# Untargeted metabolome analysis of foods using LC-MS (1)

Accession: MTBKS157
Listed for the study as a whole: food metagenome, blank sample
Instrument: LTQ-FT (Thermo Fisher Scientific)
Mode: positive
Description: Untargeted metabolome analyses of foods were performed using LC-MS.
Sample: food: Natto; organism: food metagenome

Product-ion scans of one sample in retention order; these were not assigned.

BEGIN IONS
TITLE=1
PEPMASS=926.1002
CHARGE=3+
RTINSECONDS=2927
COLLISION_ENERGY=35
1141.357 100
1142.165 22
1222.855 14
1257.575 11
1258.322 16
1279.534 10
1280.345 23
1923.103 12
1961.273 13
1999.692 17
END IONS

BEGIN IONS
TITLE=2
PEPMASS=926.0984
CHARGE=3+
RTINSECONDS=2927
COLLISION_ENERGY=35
853.643 5
1141.377 100
1222.879 15
1257.937 22
1279.889 23
1920.964 6
1980.521 7
1984.337 10
1988.209 34
1995.016 10
END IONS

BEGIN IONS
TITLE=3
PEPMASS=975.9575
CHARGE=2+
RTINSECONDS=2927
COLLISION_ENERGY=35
1732.380 16
1794.228 10
1862.093 8
1867.845 47
1879.447 8
1893.001 100
1902.073 8
1921.500 7
1949.804 18
1952.175 34
END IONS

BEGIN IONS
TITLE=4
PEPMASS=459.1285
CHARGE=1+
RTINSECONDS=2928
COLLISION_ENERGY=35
255.080 100
END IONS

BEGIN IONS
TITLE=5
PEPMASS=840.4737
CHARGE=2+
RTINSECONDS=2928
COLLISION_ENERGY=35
662.107 17
669.077 17
718.638 100
719.519 10
775.136 93
775.974 10
1336.712 11
1337.747 7
1435.710 7
1436.776 7
END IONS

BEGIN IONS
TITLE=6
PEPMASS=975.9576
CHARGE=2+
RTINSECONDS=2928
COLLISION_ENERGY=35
1876.751 19
1883.907 25
1919.194 44
1920.841 21
1922.946 40
1928.591 30
1931.520 34
1940.114 100
1946.424 53
1947.551 27
END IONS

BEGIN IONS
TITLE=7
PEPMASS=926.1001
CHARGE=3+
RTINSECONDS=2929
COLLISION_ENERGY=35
1141.385 100
1222.857 15
1257.932 19
1279.935 23
1883.969 7
1936.287 7
1943.372 21
1980.141 6
1995.351 7
1999.668 23
END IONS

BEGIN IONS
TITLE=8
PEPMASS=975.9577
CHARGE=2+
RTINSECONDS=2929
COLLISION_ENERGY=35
615.324 17
813.365 14
1742.261 16
1815.213 22
1876.979 13
1886.130 16
1894.335 16
1924.179 14
1943.630 100
1949.036 25
END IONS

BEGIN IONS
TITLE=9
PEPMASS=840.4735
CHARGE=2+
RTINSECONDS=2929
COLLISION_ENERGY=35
661.855 23
668.941 24
704.436 6
718.367 100
725.288 10
760.927 7
774.844 91
1223.692 7
1336.637 18
1435.689 11
END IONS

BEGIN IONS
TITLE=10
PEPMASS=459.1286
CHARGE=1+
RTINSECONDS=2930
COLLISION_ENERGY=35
255.070 100
END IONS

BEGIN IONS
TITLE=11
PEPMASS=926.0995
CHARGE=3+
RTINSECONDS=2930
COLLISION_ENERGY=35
496.223 6
1141.348 100
1222.947 15
1257.840 20
1279.904 26
1932.246 7
1947.790 9
1952.625 11
1979.791 12
1985.681 8
END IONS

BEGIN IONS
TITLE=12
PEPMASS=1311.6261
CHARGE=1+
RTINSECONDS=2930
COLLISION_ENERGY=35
484.070 59
617.756 91
629.793 64
790.520 59
933.208 58
1070.664 67
1081.246 72
1094.265 79
1181.778 58
1232.285 100
END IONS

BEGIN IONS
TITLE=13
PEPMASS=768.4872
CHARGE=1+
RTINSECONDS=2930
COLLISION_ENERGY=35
427.157 7
494.085 6
495.168 6
522.276 15
540.291 68
608.295 12
625.381 14
635.364 6
652.819 8
653.439 100
END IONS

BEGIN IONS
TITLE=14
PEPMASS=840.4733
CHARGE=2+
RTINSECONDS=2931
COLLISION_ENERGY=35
661.898 23
668.829 21
704.396 6
718.359 100
725.481 9
760.954 7
774.863 87
1223.672 5
1336.648 14
1435.707 13
END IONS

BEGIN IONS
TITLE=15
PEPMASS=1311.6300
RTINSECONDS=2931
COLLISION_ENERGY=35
651.800 37
904.656 48
1053.739 38
1179.240 44
1239.080 66
1279.691 75
1283.464 100
1289.731 40
1292.671 49
1296.539 52
END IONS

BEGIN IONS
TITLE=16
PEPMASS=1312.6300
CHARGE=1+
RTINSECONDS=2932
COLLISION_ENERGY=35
696.962 50
1069.552 58
1181.804 64
1190.306 54
1199.910 53
1250.603 95
1257.413 62
1274.697 92
1293.573 78
1294.587 100
END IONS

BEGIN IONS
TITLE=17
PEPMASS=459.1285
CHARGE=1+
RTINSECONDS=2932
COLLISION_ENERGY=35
255.067 100
END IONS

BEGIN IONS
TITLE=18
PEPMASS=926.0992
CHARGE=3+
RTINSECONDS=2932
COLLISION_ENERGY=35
1141.426 100
1142.221 16
1222.968 13
1257.930 19
1258.643 6
1279.941 20
1280.737 7
1911.284 17
1986.779 15
1994.502 18
END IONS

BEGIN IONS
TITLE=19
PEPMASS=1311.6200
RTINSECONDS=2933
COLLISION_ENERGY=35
465.264 20
523.294 19
557.580 26
586.800 17
996.329 39
1098.708 45
1123.427 100
1180.614 17
1185.575 33
1284.584 25
END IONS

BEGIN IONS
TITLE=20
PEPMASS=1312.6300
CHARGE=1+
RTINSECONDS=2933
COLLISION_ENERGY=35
810.228 44
1161.365 46
1180.143 63
1182.520 100
1199.990 54
1227.388 44
1257.065 59
1257.974 78
1293.679 51
1294.704 50
END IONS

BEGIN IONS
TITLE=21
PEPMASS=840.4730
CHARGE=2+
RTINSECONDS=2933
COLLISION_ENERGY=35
612.229 7
661.893 16
668.870 21
718.331 100
725.422 7
760.882 7
774.839 81
1223.623 7
1336.758 15
1435.833 8
END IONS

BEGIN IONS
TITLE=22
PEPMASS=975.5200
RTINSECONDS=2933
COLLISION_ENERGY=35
536.473 52
553.071 37
690.613 34
732.605 36
736.676 34
740.832 46
805.617 43
808.920 100
957.466 81
958.562 40
END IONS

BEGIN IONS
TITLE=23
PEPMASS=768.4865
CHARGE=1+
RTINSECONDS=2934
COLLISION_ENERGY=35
427.185 9
495.351 4
512.302 5
522.214 11
540.279 61
607.375 3
608.434 6
625.445 11
635.469 13
653.320 100
END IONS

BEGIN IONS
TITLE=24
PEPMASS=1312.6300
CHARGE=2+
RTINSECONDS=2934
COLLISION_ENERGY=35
1773.004 34
1930.180 16
1932.801 26
1955.143 13
1972.023 20
1979.205 38
1984.688 30
1988.813 100
1991.914 36
1996.201 15
END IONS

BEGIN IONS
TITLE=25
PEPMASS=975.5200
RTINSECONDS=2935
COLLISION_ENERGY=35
706.551 100
710.416 62
785.755 68
788.078 58
809.633 61
844.690 62
892.680 49
900.400 53
939.391 73
957.447 85
END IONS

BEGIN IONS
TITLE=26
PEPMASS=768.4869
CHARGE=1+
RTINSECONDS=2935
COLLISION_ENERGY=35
425.268 3
427.282 12
512.259 5
522.355 11
540.337 74
554.407 4
608.349 8
625.343 12
635.281 13
653.411 100
END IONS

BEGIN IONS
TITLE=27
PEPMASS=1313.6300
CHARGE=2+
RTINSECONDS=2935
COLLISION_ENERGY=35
1898.278 20
1911.880 100
1927.872 9
1932.651 6
1948.774 10
1966.340 9
1973.514 9
1981.386 7
1982.880 6
1988.591 24
END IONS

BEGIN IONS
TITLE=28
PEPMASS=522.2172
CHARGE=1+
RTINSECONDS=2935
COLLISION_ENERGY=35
214.156 4
345.250 12
356.146 7
373.135 100
388.099 4
504.344 3
505.220 15
END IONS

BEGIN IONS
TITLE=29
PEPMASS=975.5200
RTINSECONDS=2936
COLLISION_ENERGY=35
523.360 62
606.283 68
729.386 79
790.791 61
862.094 96
911.027 100
918.728 69
930.038 87
949.999 70
957.534 61
END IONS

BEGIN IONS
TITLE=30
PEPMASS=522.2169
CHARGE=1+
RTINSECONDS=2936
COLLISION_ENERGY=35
214.138 5
345.290 11
356.220 6
373.134 100
388.106 4
504.450 4
505.299 12
END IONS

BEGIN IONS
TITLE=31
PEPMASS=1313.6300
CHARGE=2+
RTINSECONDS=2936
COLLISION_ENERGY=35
1905.239 17
1916.925 55
1933.018 26
1953.734 100
1960.079 16
1967.840 22
1973.548 17
1974.782 55
1980.169 24
1999.462 20
END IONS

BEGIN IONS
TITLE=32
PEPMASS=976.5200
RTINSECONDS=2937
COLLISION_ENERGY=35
696.475 61
796.921 53
819.960 100
827.432 61
868.739 53
872.888 66
882.298 91
904.784 60
926.599 42
959.745 93
END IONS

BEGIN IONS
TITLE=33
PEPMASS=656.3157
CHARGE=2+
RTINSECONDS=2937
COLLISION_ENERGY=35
384.401 45
491.225 36
507.067 47
524.460 86
525.291 100
637.456 25
638.402 73
682.243 26
804.540 32
809.121 44
END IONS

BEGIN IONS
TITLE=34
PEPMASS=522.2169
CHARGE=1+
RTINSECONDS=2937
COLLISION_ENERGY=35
214.112 5
345.198 11
356.277 6
373.150 100
388.193 4
504.485 4
505.238 13
END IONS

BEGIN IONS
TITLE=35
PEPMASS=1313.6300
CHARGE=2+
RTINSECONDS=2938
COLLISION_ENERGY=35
1881.188 11
1890.169 33
1915.695 11
1935.812 10
1942.681 14
1961.802 13
1968.651 12
1974.586 30
1979.887 100
1998.193 10
END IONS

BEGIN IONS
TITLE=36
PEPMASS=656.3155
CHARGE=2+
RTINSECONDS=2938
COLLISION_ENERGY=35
378.072 36
384.328 100
412.236 35
479.212 22
491.158 33
497.419 27
507.095 39
524.769 60
525.409 93
638.165 89
END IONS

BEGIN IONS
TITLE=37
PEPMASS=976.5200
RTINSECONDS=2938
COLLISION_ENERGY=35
605.082 50
845.416 61
862.904 100
878.845 66
882.027 77
908.895 50
910.582 54
917.416 46
919.329 45
921.778 45
END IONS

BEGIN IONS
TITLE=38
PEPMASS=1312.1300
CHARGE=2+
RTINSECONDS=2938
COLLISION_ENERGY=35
1783.102 9
1816.252 14
1872.504 7
1885.590 29
1955.709 100
1989.469 23
1990.887 40
1992.834 34
1996.575 18
1997.423 27
END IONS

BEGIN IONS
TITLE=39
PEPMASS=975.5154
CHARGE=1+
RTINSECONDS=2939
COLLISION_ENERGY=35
569.309 58
723.481 57
805.162 61
829.686 64
844.348 52
845.508 86
861.705 72
874.850 100
910.566 52
931.919 62
END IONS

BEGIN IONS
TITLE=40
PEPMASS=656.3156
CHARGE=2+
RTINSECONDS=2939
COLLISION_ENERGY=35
316.282 12
378.189 19
384.378 100
412.290 15
479.340 20
497.405 13
507.330 14
524.489 45
525.326 28
635.546 15
END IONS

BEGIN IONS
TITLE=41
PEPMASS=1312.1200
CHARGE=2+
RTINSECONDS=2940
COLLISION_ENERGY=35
1911.968 22
1940.738 8
1945.465 8
1948.758 31
1960.574 18
1970.806 9
1979.350 8
1991.528 12
1994.115 100
1998.204 10
END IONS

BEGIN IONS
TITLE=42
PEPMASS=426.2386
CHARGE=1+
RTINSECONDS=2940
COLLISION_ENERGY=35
233.174 14
261.058 72
267.140 14
295.053 100
408.026 6
END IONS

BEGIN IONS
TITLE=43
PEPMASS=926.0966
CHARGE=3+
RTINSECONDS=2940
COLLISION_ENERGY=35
1141.095 60
1141.802 100
1222.634 10
1223.241 14
1257.864 20
1279.955 33
1280.706 10
1962.600 13
1972.718 36
1989.257 10
END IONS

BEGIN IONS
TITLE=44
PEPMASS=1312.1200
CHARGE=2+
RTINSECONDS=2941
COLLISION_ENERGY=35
1807.297 15
1842.952 16
1931.687 44
1936.634 100
1947.930 50
1951.137 96
1958.051 32
1961.136 12
1969.074 14
1987.869 40
END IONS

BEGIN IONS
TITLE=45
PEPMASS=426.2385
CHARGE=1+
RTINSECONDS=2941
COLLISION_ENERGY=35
233.156 14
261.053 68
267.186 12
295.051 100
408.212 4
END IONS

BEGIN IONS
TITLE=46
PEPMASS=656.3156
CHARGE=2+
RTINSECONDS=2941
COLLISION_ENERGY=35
349.951 9
384.353 100
412.254 31
479.797 8
497.278 16
507.047 9
525.231 41
610.584 10
638.513 29
794.418 8
END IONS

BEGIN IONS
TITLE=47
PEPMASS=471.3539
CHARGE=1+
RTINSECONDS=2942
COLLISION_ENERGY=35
199.128 6
226.946 38
245.189 64
295.168 20
340.150 100
358.282 4
425.236 6
443.385 3
453.163 22
END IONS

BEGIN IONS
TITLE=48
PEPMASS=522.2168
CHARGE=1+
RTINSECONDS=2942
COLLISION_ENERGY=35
214.139 6
345.273 10
346.306 11
356.207 5
357.194 5
373.149 85
374.121 100
388.103 4
505.212 15
506.287 14
END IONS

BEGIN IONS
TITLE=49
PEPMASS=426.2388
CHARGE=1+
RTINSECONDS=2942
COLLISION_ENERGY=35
233.139 14
261.044 69
267.207 12
295.055 100
408.130 9
END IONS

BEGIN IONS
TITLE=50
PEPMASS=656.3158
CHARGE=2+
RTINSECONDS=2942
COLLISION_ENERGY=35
360.096 23
384.477 92
385.375 79
412.210 26
413.272 85
498.062 40
525.161 69
526.237 99
638.294 32
639.272 100
END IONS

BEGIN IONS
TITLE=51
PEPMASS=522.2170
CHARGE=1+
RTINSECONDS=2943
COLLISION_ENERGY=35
214.009 7
345.178 10
346.288 11
356.166 6
357.148 7
373.169 100
374.096 88
388.134 3
505.234 15
506.236 18
END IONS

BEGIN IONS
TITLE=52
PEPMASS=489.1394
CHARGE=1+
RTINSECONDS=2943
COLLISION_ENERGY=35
285.103 100
358.122 5
376.438 5
471.349 5
END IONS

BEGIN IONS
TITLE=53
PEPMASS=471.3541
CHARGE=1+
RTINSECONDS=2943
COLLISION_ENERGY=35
199.099 7
227.127 42
245.180 80
295.262 22
340.103 100
425.485 5
453.190 28
END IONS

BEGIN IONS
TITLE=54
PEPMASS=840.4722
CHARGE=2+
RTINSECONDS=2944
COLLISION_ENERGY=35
662.094 19
668.972 16
718.575 100
725.343 6
727.505 10
761.225 10
775.103 72
1336.689 9
1337.729 7
1435.819 9
END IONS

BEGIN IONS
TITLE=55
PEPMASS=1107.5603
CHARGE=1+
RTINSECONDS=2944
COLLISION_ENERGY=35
469.507 64
827.473 63
855.742 70
976.476 47
999.119 43
1048.321 51
1050.644 70
1072.022 44
1089.740 100
1091.183 48
END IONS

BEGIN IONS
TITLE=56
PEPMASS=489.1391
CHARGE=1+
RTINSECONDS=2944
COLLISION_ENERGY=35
279.232 5
285.175 100
358.227 9
376.347 8
442.485 3
443.363 4
END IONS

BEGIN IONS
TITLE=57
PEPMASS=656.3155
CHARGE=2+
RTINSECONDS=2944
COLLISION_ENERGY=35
279.263 9
350.214 8
378.122 10
384.293 100
412.194 42
479.232 13
497.221 8
507.299 19
525.178 46
638.504 16
END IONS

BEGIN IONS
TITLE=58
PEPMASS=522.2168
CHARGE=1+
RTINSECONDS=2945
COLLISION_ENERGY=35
214.211 4
345.202 10
346.189 4
356.240 5
357.260 3
373.116 100
374.118 40
504.420 4
505.229 14
506.298 8
END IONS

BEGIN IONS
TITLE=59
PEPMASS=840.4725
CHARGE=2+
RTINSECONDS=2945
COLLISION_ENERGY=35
662.054 23
669.046 17
718.594 100
727.554 8
761.100 12
775.128 79
1336.736 9
1337.823 7
1435.732 8
1436.820 8
END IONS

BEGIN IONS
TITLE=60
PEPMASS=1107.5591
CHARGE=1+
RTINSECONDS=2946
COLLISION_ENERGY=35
749.050 32
781.277 44
819.914 36
859.821 39
905.810 39
933.826 40
951.472 65
1045.938 100
1089.090 94
1089.941 73
END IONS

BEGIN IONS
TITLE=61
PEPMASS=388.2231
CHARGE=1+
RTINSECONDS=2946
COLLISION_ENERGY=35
229.224 16
257.224 11
301.151 100
344.252 6
370.224 12
END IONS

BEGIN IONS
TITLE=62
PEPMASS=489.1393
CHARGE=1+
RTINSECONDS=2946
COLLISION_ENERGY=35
211.099 4
279.213 6
285.104 100
358.280 10
376.333 9
471.296 4
END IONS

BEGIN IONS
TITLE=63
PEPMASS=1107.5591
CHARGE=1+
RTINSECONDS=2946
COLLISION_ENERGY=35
827.383 44
845.650 39
977.317 61
1012.052 38
1051.052 38
1064.231 63
1080.991 38
1086.241 63
1089.756 100
1090.793 72
END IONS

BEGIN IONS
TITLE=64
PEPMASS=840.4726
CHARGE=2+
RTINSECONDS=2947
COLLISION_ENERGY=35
662.005 21
668.882 10
718.597 100
727.616 12
761.213 8
775.132 80
1336.662 11
1337.807 8
1435.781 8
1436.843 8
END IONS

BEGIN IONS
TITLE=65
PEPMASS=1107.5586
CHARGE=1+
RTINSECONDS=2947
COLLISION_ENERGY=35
366.379 47
923.445 40
943.092 40
957.967 38
962.821 56
1016.727 69
1068.510 97
1070.287 69
1071.666 68
1092.281 100
END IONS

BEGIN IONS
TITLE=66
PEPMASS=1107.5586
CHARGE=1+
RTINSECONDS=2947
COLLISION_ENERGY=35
439.319 45
597.208 39
600.544 42
845.494 46
1064.448 53
1075.254 43
1081.778 39
1086.354 100
1089.542 47
1090.457 60
END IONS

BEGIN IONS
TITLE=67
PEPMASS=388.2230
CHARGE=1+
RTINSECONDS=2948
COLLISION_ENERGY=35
229.173 16
257.154 10
301.152 100
344.203 6
370.328 9
END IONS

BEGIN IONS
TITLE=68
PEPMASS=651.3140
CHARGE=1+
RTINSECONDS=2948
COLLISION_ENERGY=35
244.082 17
352.190 5
433.415 5
440.300 31
458.284 25
468.226 100
485.683 7
486.309 78
615.211 10
633.181 36
END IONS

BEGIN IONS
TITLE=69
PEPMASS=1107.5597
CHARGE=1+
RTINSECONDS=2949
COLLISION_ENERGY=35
598.330 51
785.128 44
859.827 44
927.541 42
1005.433 100
1023.320 55
1048.975 42
1052.450 45
1073.306 47
1077.620 64
END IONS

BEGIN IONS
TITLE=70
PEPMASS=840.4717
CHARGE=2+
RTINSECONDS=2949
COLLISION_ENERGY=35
662.107 28
669.069 12
718.406 63
719.069 76
728.086 8
775.161 100
775.970 15
1336.665 10
1337.661 11
1436.816 8
END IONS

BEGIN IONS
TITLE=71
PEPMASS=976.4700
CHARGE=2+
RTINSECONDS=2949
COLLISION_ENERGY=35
1878.173 26
1887.437 7
1907.545 6
1909.154 8
1922.706 7
1924.014 9
1947.031 25
1948.102 6
1948.967 100
1953.179 22
END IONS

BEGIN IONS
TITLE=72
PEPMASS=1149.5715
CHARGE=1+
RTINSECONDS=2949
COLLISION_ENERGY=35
736.635 32
975.822 33
998.789 52
1015.616 60
1033.616 48
1040.817 35
1051.863 50
1091.078 58
1094.614 100
1130.970 58
END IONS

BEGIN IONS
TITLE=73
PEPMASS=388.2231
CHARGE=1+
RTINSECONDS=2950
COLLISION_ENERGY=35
229.207 15
257.077 11
301.137 100
344.237 5
370.226 13
END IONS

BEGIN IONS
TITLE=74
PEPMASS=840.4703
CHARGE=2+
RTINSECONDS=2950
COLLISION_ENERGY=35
661.866 12
662.555 17
669.086 15
718.664 100
719.446 24
727.619 12
761.191 12
775.159 95
775.954 17
1337.747 10
END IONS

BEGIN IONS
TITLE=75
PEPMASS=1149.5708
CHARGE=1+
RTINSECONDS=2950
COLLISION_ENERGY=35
593.486 47
1010.665 71
1033.365 100
1034.329 48
1080.110 68
1106.881 73
1111.605 49
1123.418 68
1131.756 46
1134.045 54
END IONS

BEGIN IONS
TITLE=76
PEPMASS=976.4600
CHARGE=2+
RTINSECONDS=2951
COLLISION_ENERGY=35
882.357 100
904.092 36
917.715 80
958.451 65
1468.601 43
1804.447 34
1895.665 43
1910.007 35
1926.915 42
1948.684 38
END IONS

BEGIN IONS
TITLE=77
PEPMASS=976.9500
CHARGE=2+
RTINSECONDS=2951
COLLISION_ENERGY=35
1682.281 9
1819.773 9
1841.668 7
1870.126 7
1874.873 13
1877.655 6
1930.332 17
1938.371 6
1944.117 100
1951.336 16
END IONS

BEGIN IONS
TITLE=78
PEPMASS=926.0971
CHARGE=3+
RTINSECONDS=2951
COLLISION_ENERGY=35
1141.341 27
1279.925 7
1896.738 19
1950.414 12
1954.761 6
1962.708 20
1979.689 8
1983.398 8
1996.591 32
1999.046 100
END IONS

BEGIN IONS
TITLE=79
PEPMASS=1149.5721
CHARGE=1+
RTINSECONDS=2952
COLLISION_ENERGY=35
920.426 48
980.017 32
1015.462 51
1033.431 100
1034.501 45
1035.484 47
1096.692 34
1105.824 28
1130.731 72
1131.592 38
END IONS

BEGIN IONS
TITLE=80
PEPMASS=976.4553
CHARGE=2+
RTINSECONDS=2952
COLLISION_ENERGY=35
1890.854 100
1905.603 52
1935.303 7
1947.593 25
END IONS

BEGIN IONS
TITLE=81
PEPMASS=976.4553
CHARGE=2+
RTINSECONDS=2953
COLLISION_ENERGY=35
1848.396 53
1874.417 12
1883.807 100
1892.707 100
1894.938 26
1913.863 7
1932.570 20
1936.232 12
1944.547 13
1951.756 7
END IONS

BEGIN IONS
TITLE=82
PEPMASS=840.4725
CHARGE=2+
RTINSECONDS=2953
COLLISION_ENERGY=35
662.134 37
669.110 20
718.351 68
719.006 100
727.723 20
774.811 59
775.542 100
1336.742 15
1337.652 17
1436.758 14
END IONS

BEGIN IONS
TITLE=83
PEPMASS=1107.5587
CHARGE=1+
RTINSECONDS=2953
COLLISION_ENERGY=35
608.597 59
648.932 61
654.269 59
828.007 61
942.559 74
1045.462 92
1066.283 87
1071.060 100
1091.016 65
1094.387 56
END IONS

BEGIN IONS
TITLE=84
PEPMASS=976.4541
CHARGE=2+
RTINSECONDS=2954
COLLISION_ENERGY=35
958.461 4
1832.483 4
1858.600 4
1866.869 4
1901.448 6
1906.177 14
1910.706 3
1930.566 100
1941.708 9
1950.152 20
END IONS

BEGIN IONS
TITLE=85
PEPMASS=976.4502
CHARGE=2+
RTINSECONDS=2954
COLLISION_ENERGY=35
862.668 6
1816.458 18
1850.720 6
1927.412 7
1929.684 55
1931.086 22
1934.608 8
1939.890 7
1944.880 28
1949.689 100
END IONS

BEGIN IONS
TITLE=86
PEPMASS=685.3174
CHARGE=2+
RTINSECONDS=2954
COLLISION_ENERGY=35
211.270 34
455.528 46
472.399 37
521.423 45
546.551 36
554.284 100
606.516 38
637.537 34
666.853 40
668.329 40
END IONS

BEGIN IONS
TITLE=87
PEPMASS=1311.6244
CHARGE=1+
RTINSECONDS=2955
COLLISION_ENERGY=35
995.401 46
1012.417 36
1104.438 73
1128.513 38
1180.751 47
1189.426 42
1266.842 48
1280.502 52
1290.694 100
1292.956 58
END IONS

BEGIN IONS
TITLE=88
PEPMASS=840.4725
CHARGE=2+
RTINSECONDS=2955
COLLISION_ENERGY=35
427.436 14
623.531 15
661.805 38
668.809 20
718.325 100
727.410 18
774.923 96
822.048 17
1336.501 19
1435.574 14
END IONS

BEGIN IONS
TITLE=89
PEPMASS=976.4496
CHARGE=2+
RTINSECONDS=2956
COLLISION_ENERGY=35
1790.008 6
1827.493 14
1830.195 7
1844.534 5
1912.152 15
1917.280 11
1928.100 7
1945.774 100
1950.834 74
1952.031 13
END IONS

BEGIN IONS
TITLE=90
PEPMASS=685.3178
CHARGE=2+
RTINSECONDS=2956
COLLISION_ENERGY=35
553.999 36
568.180 61
569.502 73
570.453 35
650.247 38
662.738 55
666.432 100
673.260 39
995.558 53
1082.741 43
END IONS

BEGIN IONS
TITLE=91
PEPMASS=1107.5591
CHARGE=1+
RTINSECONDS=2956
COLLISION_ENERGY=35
596.199 90
944.614 85
960.489 72
978.804 80
993.625 67
994.780 67
1034.082 66
1065.395 100
1078.668 92
1091.527 84
END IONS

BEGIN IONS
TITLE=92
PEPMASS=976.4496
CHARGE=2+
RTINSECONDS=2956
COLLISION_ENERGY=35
882.791 16
918.332 12
1870.694 11
1903.488 8
1911.879 9
1929.024 25
1935.613 81
1938.792 14
1945.398 100
1947.074 10
END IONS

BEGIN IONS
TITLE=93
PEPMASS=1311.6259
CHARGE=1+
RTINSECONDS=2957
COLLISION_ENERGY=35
985.448 59
1026.392 47
1072.562 33
1092.372 56
1146.896 50
1181.943 36
1205.224 38
1209.116 68
1238.783 100
1253.312 44
END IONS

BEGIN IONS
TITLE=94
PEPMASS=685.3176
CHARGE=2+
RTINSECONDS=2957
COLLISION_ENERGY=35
455.312 53
552.896 44
554.220 95
568.239 46
570.320 100
654.508 48
666.396 83
667.354 56
713.231 43
879.074 56
END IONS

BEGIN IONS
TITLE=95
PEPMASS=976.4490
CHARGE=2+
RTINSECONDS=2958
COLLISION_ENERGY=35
882.773 21
918.463 18
1854.248 16
1876.436 20
1886.769 12
1908.357 17
1926.605 100
1931.878 19
1949.413 14
1952.710 13
END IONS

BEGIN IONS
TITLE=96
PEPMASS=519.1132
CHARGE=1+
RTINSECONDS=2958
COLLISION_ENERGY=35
271.066 100
432.999 12
END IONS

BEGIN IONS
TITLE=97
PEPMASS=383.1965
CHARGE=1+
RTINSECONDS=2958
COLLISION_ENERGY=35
172.143 4
190.056 100
337.243 5
365.290 4
END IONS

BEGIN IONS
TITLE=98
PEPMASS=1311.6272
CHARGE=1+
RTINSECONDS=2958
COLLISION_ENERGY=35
530.115 47
1095.019 43
1171.738 37
1179.754 78
1202.890 33
1215.852 50
1235.797 53
1247.310 50
1249.853 58
1282.360 100
END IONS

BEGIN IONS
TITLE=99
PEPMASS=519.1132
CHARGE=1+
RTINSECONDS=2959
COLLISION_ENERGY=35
271.096 100
433.015 10
END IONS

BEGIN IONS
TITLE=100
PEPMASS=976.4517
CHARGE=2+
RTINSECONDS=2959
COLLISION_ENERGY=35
1872.772 14
1873.653 28
1881.118 95
1903.470 44
1916.453 100
1920.002 59
1928.280 19
1933.976 96
1942.667 34
1943.980 11
END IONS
